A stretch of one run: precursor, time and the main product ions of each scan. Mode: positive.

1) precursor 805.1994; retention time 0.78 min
++++ (over 50%):
365.1060
+++ (15 to 50%):
203.0523
++ (4 to 15%):
185.0419 365.0600 94.9346
+ (up to 4%):
656.6768 139.1797 241.0097 463.5615

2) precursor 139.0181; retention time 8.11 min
++++ (over 50%):
56.9654
++ (4 to 15%):
97.9915
+ (up to 4%):
116.0022

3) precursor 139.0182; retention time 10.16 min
++++ (over 50%):
56.9654
++ (4 to 15%):
97.9915
+ (up to 4%):
116.0022

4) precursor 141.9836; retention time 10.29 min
++++ (over 50%):
118.9676
+++ (15 to 50%):
100.9568 59.9306 113.1074
++ (4 to 15%):
141.9834 98.0969 70.0658
+ (up to 4%):
71.0690 101.0597

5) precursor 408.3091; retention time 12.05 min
++++ (over 50%):
250.1784 81.0188
+++ (15 to 50%):
221.1756 94.0265 266.1729 178.1208 164.1044
++ (4 to 15%):
206.1520 150.0891 236.1627 248.1625 192.1361 136.0735 406.2935 220.1673 108.0416 122.0578 206.1165 362.3039
+ (up to 4%):
137.0820 141.9827

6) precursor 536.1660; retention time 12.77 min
++++ (over 50%):
299.0620
+++ (15 to 50%):
167.0556 281.0515 149.0450 344.9750
++ (4 to 15%):
91.0573 73.0471 415.0382 239.0952 359.0293 299.0279 503.1096 283.0300 223.0640
+ (up to 4%):
221.0847

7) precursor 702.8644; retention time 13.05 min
++++ (over 50%):
226.9520 158.9644
+++ (15 to 50%):
90.9768 362.9275
++ (4 to 15%):
294.9386 430.9134

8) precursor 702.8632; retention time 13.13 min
++++ (over 50%):
226.9518
+++ (15 to 50%):
158.9644 90.9768 362.9268
++ (4 to 15%):
430.9187
+ (up to 4%):
294.9380 695.6733

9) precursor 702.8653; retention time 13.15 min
++++ (over 50%):
226.9518 158.9643
+++ (15 to 50%):
90.9768
++ (4 to 15%):
362.9275 217.1107
+ (up to 4%):
294.9395 253.1731 638.5086 82.9784 430.9082 134.0916

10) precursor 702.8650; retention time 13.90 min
++++ (over 50%):
226.9518 158.9643
+++ (15 to 50%):
90.9768
++ (4 to 15%):
362.9276 294.9393
+ (up to 4%):
430.9146 226.9287

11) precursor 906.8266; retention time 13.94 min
++++ (over 50%):
226.9518
+++ (15 to 50%):
158.9644 90.9768 362.9270
++ (4 to 15%):
430.9136
+ (up to 4%):
294.9398 226.9288

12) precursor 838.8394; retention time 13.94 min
++++ (over 50%):
226.9518
+++ (15 to 50%):
158.9642 90.9768 362.9267
++ (4 to 15%):
430.9149 294.9395

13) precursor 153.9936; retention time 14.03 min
++++ (over 50%):
101.0112 90.0008
+++ (15 to 50%):
89.0021 113.0167 99.0062
++ (4 to 15%):
119.9572 112.0181 98.0074 92.0060 117.9596 110.0166 137.9677 112.9669 80.9955 135.9703 142.9733 79.9968 71.9406 140.9756
+ (up to 4%):
118.9598

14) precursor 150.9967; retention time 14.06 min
++++ (over 50%):
87.0042
+++ (15 to 50%):
113.9638 98.0137 77.9990 112.9669
++ (4 to 15%):
128.0194 131.9744 110.0201 89.0084 96.0094 100.0244
+ (up to 4%):
110.0091 99.0137

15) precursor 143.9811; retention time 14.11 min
++++ (over 50%):
79.0182
+++ (15 to 50%):
70.0130 88.0233
++ (4 to 15%):
56.9654 91.0280 80.0161 61.0078 120.9650 82.0227
+ (up to 4%):
71.0109

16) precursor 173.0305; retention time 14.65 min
++++ (over 50%):
150.0145 122.0194
+++ (15 to 50%):
132.0038
++ (4 to 15%):
149.9407 113.9639 99.0035 131.9300
+ (up to 4%):
90.9034 149.9803 104.0087 173.0305 148.9771

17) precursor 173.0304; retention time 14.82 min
++++ (over 50%):
150.0145 122.0194
+++ (15 to 50%):
132.0038
++ (4 to 15%):
113.9638 149.9406 99.0035 131.9300 148.9776
+ (up to 4%):
90.9035 149.9798

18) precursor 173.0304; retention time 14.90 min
++++ (over 50%):
150.0144 122.0194
+++ (15 to 50%):
132.0038
++ (4 to 15%):
113.9638 99.0035 149.9408 131.9299 149.9805
+ (up to 4%):
104.0087 148.9769

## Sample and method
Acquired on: Q Exactive
Material: Ketchup
Method: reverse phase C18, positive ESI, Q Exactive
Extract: methanol-water 1:1
Data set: Burger ingredients common human diet
Tags: Food, Burger, Human diet, Buns, Pickles, Tomato
